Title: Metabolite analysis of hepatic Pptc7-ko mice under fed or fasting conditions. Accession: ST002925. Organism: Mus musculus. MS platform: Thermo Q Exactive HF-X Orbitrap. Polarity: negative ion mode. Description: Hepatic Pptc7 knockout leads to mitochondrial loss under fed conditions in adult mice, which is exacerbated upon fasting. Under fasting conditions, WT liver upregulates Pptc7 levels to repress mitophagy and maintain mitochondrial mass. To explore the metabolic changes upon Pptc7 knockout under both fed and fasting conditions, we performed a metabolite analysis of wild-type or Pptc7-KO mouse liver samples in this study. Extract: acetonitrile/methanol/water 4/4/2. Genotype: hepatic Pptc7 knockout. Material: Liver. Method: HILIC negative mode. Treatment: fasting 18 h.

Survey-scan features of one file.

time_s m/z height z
1030 172.9998 6.1e5 -
1032 155.1280 5.7e5 -
1033 136.9902 2.4e6 -
1033 154.8757 1.3e6 -
1033 140.9073 6.5e5 -
1033 232.6937 6.2e5 -
1034 155.0353 8.1e5 -
1035 120.0373 7.7e5 -
1036 140.9852 1.4e6 -
1036 175.9535 6.7e5 -
1037 305.0475 6.1e5 -
1037 213.0851 1.1e6 -
1037 101.0234 6.6e5 -
1038 227.0701 6.7e5 -
1038 241.0856 6.1e5 -
1038 227.1008 1.0e6 -
1039 91.0291 1.1e6 -
1040 136.9902 2.4e6 -
1040 120.0373 8.6e5 -
1040 154.9671 7.4e5 -
1040 136.9349 5.4e5 -
1041 95.9791 1.3e6 -
1043 551.7687 2.0e6 -
1043 235.9207 1.1e6 -
1044 155.1247 9.7e5 -
1044 173.1031 7.7e5 -
1044 84.9501 1.4e6 -
1045 76.9689 1.0e6 -
1045 103.0390 1.5e6 -
1046 140.9852 1.2e6 -
1046 115.0391 6.0e5 -
1048 140.9852 1.1e6 -
1049 82.9531 4.1e6 -
1049 88.0393 5.5e5 -
1051 313.8977 1.1e6 -
1052 140.9852 1.1e6 -
1053 131.0816 1.1e6 -
1059 140.9852 1.2e6 -
1059 91.0291 1.1e6 -
1059 154.9647 8.3e5 -
1059 172.9144 6.5e5 -
1059 95.9791 1.3e6 -
1059 76.9689 1.1e6 -
1060 136.9902 2.5e6 -
1060 120.0373 9.4e5 -
1063 155.0358 8.2e5 -
1063 172.9995 6.5e5 -
1066 141.1236 6.1e5 -
1069 120.0373 1.0e6 -
1069 136.9349 5.6e5 -
1069 155.1244 1.2e6 -
1069 173.1028 9.5e5 -
1071 91.0291 1.2e6 -
1071 116.0244 1.1e6 -
1071 154.8756 1.5e6 -
1071 172.8095 1.2e6 -
1071 76.9689 1.0e6 -
1071 155.0375 7.6e5 -
1071 140.9072 7.1e5 -
1071 155.1282 6.3e5 -
1072 234.9755 2.1e6 -
1072 449.8455 1.2e6 -
1072 688.7130 1.0e6 -
1072 136.9349 5.4e5 -
1072 392.9069 2.6e6 -
1072 628.7463 2.5e6 -
1073 75.0077 6.4e5 -
1074 136.9902 2.4e6 -
1074 140.9853 1.3e6 -
1076 155.1247 1.0e6 -
1078 172.9976 6.5e5 -
1079 140.9852 1.5e6 -
1079 103.0390 1.4e6 -
1079 76.9689 1.1e6 -
1079 157.0050 2.5e6 -
1079 124.0063 1.0e6 -
1079 172.9164 6.6e5 -
1080 74.0237 1.1e6 -
1080 88.0393 6.9e5 -
1080 172.9138 5.5e5 -
1081 154.9641 6.8e5 -
1084 159.1131 5.9e5 -
1086 136.9902 2.3e6 -
1086 154.8754 1.4e6 -
1086 172.8093 1.2e6 -
1086 140.9071 7.0e5 -
1086 155.0378 6.9e5 -
1086 232.6933 6.4e5 -
1088 96.9686 1.1e6 -
1091 173.1029 8.0e5 -
1092 140.9852 1.4e6 -
1095 91.0291 9.5e5 -
1096 120.0373 8.9e5 -
1096 101.0234 8.1e5 -
1097 91.0291 9.0e5 -
1100 310.9560 2.5e6 -
1101 91.0291 1.0e6 -
1103 155.0373 7.8e5 -
1104 95.9791 1.5e6 -
1106 154.8753 1.5e6 -
1106 155.1246 1.4e6 -
1106 140.9853 1.3e6 -
1106 172.8090 1.1e6 -
1106 172.9166 6.6e5 -
1106 233.1526 5.6e5 -
1106 120.0373 9.3e5 -
1110 103.0390 1.4e6 -
1110 155.1280 5.6e5 -
1110 136.9902 2.4e6 -
1110 140.9852 1.4e6 -
1110 154.9667 8.4e5 -
1110 76.9689 8.3e5 -
1112 91.0291 1.1e6 -
1115 140.9852 1.3e6 -
1115 154.9658 8.5e5 -
1116 84.9501 1.5e6 -
1116 76.9689 9.8e5 -
1116 154.8752 1.3e6 -
1116 155.1246 1.1e6 -
1116 172.8091 1.0e6 -
1116 173.1031 8.1e5 -
1116 140.9070 6.8e5 -
1117 172.9974 6.1e5 -
1120 230.1507 7.2e5 -
1120 304.1877 6.3e5 -
1121 140.9852 1.2e6 -
1121 155.1280 6.3e5 -
1126 155.0352 8.3e5 -
1126 116.0244 1.2e6 -
1127 140.9852 1.3e6 -
1128 91.0291 1.1e6 -
1130 154.9647 8.0e5 -
1132 76.9689 1.0e6 -
1133 84.9501 1.4e6 -
1133 370.9223 1.4e6 -
1133 154.8751 1.1e6 -
1133 155.1246 8.2e5 -
1133 172.8090 7.9e5 -
1133 140.9070 5.5e5 -
1134 156.0042 4.1e6 -
1134 103.0390 1.5e6 -
1134 140.9853 1.4e6 -
1134 154.9657 8.1e5 -
1134 172.9148 5.9e5 -
1135 155.0377 6.7e5 -
1136 120.0373 1.1e6 -
1136 75.0077 6.4e5 -
1139 88.9870 1.2e6 -
1140 88.0393 5.6e5 -
1140 136.9349 5.8e5 -
1144 76.9689 9.7e5 -
1146 84.9501 1.4e6 -
1146 88.9870 1.2e6 -
1146 140.9853 1.3e6 -
1146 91.0291 1.1e6 -
1146 154.9664 7.5e5 -
1147 76.9688 9.5e5 -
1147 130.9563 9.1e5 -
1149 173.1034 6.8e5 -
1150 96.9765 7.3e5 -
1155 124.0063 8.4e5 -
1156 84.9501 1.4e6 -
1156 120.0373 1.0e6 -
1156 76.9689 9.7e5 -
1158 155.0373 7.1e5 -
1158 154.9669 6.8e5 -
1158 154.8762 6.7e5 -
1159 136.9349 5.8e5 -
1161 154.8752 1.5e6 -
1161 155.1246 1.3e6 -
1161 172.8093 1.1e6 -
1161 173.1030 1.0e6 -
1161 140.9070 7.8e5 -
1161 141.1233 6.6e5 -
1161 232.6928 6.1e5 -
1162 140.9853 1.4e6 -
1162 88.9870 1.3e6 -
1162 120.0372 9.1e5 -
1166 99.0053 8.9e5 -
1167 155.0376 8.0e5 -
1167 76.9689 8.9e5 -
1169 154.9649 8.1e5 -
1169 172.9163 5.8e5 -
1172 140.9853 1.1e6 -
1173 155.1248 9.5e5 -
1173 76.9689 9.4e5 -
1173 173.1032 7.1e5 -
1174 154.8756 1.5e6 -
1174 172.8094 1.0e6 -
1174 155.1281 6.3e5 -
1177 172.8095 9.1e5 -
1177 155.1245 8.2e5 -
1177 173.1029 5.6e5 -
1180 88.9870 1.3e6 -
1180 130.9563 9.1e5 -
1180 91.0291 9.0e5 -
1181 120.0373 9.3e5 -
1181 201.0248 2.2e6 -
1185 120.0373 1.0e6 -
1185 154.9643 7.1e5 -
1186 140.9853 1.3e6 -
1186 95.9791 1.3e6 -
1186 76.9689 8.7e5 -
1189 154.8755 1.1e6 -
1189 155.1281 6.4e5 -
1190 88.9870 1.3e6 -
1191 91.0291 8.9e5 -
1194 155.0360 7.8e5 -
1194 172.9986 5.8e5 -
1194 124.0063 9.5e5 -
1196 154.8757 2.2e6 -
1196 172.8097 1.6e6 -
1196 140.9074 1.1e6 -
1196 155.1244 1.1e6 -
1196 232.6939 9.0e5 -
1196 173.1027 8.2e5 -
1196 141.1232 5.8e5 -
1197 155.1280 8.8e5 -
1197 173.1070 6.5e5 -
1199 154.9642 6.8e5 -
1201 156.9900 3.8e6 -
1202 75.0077 6.2e5 -
1203 119.9460 5.5e5 -
1207 76.9689 9.1e5 -
1208 154.8759 1.4e6 -
1208 172.8100 9.6e5 -
1208 140.9076 7.0e5 -
1208 155.1280 5.5e5 -
1208 120.0373 1.0e6 -
1208 115.0390 6.1e5 -
1210 88.9869 1.3e6 -
1212 155.1247 1.2e6 -
1212 173.1031 9.3e5 -
1212 141.1238 6.7e5 -
1216 140.9853 1.3e6 -
1218 155.0375 7.1e5 -
1221 134.0462 3.8e6 -
1222 155.0360 7.9e5 -
1222 120.0373 9.0e5 -
1224 88.9869 1.2e6 -
1224 120.0372 8.8e5 -
1225 103.0390 1.4e6 -
1225 155.1277 6.3e5 -
1226 95.9791 1.4e6 -
1226 140.9852 1.3e6 -
1226 155.0375 6.6e5 -
1227 120.0372 9.2e5 -
1229 134.0462 1.9e6 -
1229 120.0372 8.7e5 -
1230 88.9870 1.4e6 -
1230 140.9853 1.3e6 -
1231 84.9501 1.2e6 -
1232 120.0373 1.1e6 -
1234 154.9657 7.8e5 -
1235 154.8760 1.5e6 -
1235 95.9791 1.3e6 -
1235 172.8100 1.0e6 -
1235 140.9076 8.3e5 -
1236 88.9870 1.4e6 -
1236 124.0063 1.1e6 -
1236 112.9845 9.9e5 -
1236 101.0234 7.8e5 -
1236 74.0237 6.9e5 -
1239 99.0058 8.8e5 -
1241 134.0463 4.7e6 1
1241 112.0506 1.5e6 -
1241 166.0170 7.6e5 -
1242 154.9669 7.6e5 -
1242 120.0373 1.0e6 -
1242 88.0393 7.1e5 -
1243 103.0390 1.3e6 -
1244 155.1239 1.0e6 -
1244 76.9689 7.7e5 -
1244 173.1022 7.1e5 -
1244 87.0077 5.7e5 -
1244 141.1228 5.6e5 -
1245 154.8760 1.6e6 -
1245 103.0390 1.4e6 -
1245 172.8100 1.1e6 -
1245 140.9076 8.5e5 -
1245 155.1280 8.4e5 -
1245 155.0362 7.9e5 -
1245 173.1069 5.6e5 -
1245 232.6942 5.5e5 -
1251 120.0373 9.0e5 -
1253 140.9853 1.2e6 -
1253 116.0244 1.1e6 -
1253 154.9651 8.1e5 -
1254 136.9902 2.3e6 -
1255 75.0077 6.2e5 -
1258 120.0373 9.4e5 -
1262 84.9501 1.2e6 -
1262 116.0244 1.2e6 -
1262 120.0372 9.6e5 -
1262 101.0234 7.3e5 -
1262 155.0374 6.2e5 -
1263 154.9670 5.9e5 -
1263 114.9352 5.5e5 -
1265 95.9791 1.3e6 -
1266 76.9689 8.7e5 -
1266 114.9352 6.4e5 -
1267 120.0372 9.9e5 -
1268 154.9666 6.2e5 -
1268 155.0374 5.7e5 -
1269 154.8759 2.0e6 -
1269 140.9075 1.4e6 -
1269 172.8099 1.3e6 -
1269 155.1282 7.9e5 -
1269 232.6943 6.6e5 -
1270 84.9501 1.4e6 -
1271 76.9689 7.9e5 -
1272 114.9352 7.9e5 -
1273 84.9502 1.4e6 -
1274 154.9643 5.6e5 -
1275 116.0244 1.3e6 -
1275 120.0373 9.1e5 -
1275 136.9902 1.8e6 -
1275 73.0284 1.1e6 -
1277 155.1242 1.0e6 -
1277 141.1231 7.3e5 -
1277 173.1025 6.4e5 -
1278 114.9353 1.0e6 -
1278 146.8496 6.3e5 -
1278 155.0359 5.5e5 -
1279 84.9501 1.5e6 -
1279 123.9011 8.0e5 -
1282 128.0343 1.2e6 -
1286 112.0506 1.1e6 -
1288 124.0006 9.9e5 -
1288 112.0506 1.1e6 -
1288 140.9854 8.7e5 -
1289 114.9352 1.1e6 -
1292 167.9309 1.5e6 -
1292 124.0005 1.2e6 -
1292 73.0284 1.2e6 -
1294 114.9352 1.0e6 -
1295 76.9689 5.6e5 -
1296 155.1242 8.0e5 1
1296 141.1231 6.1e5 -
1297 128.0343 1.3e6 -
1298 73.0284 1.6e6 -
1298 114.9353 1.0e6 -
1299 154.8758 1.3e6 -
1299 140.9074 1.0e6 -
1299 120.0373 7.2e5 -
1299 146.8495 6.8e5 -
1302 91.0291 1.3e6 -
1302 124.0006 1.2e6 -
1303 120.0373 6.0e5 -
1304 114.9352 1.1e6 -
1305 135.9700 1.1e6 -
1307 114.9352 9.7e5 -
1308 101.0597 5.5e5 -
1308 96.0080 6.1e5 -
1310 112.0506 1.7e6 -
1311 114.9352 7.8e5 -
1312 146.8497 5.6e5 -
1314 101.0598 6.5e5 -
1316 128.0343 1.7e6 -
1316 91.0291 1.3e6 -
1317 116.0244 1.6e6 -
1317 160.9106 6.7e5 -
1318 96.0081 7.3e5 -
1318 120.0373 5.7e5 -
1319 197.9625 1.2e6 -
1319 101.0598 9.3e5 -
1319 158.9109 6.9e5 -
1319 98.9480 1.4e6 -
1319 194.9880 6.4e5 -
1319 85.0033 6.3e5 -
1320 73.0284 2.8e6 -
1321 91.0291 1.4e6 -
1321 135.0191 5.4e5 -
1322 112.0506 2.0e6 -
1324 317.9018 7.8e5 -
1325 233.1516 1.2e6 1
1326 208.9340 4.9e6 -
1326 136.9902 2.2e6 -
1326 210.9311 1.8e6 -
1326 286.9119 1.5e6 -
1326 130.9563 1.4e6 -
1326 288.9086 6.7e5 -
1326 633.7719 6.1e5 -
1326 311.9558 5.7e5 -
1327 508.8126 4.2e6 1
1327 313.8975 4.0e6 -
1327 174.9539 3.8e6 -
1327 431.8347 3.4e6 -
1327 295.8872 3.1e6 1
1327 448.8458 2.6e6 -
1327 214.9136 1.7e6 -
1327 354.8543 1.3e6 1
1327 452.8719 1.1e6 -
1327 76.9689 1.1e6 -
1327 235.9278 9.0e5 -
1327 174.9609 8.8e5 -
1327 491.8016 8.1e5 -
1327 590.7603 7.2e5 1
1327 256.8687 7.0e5 -
1327 433.8318 6.5e5 -
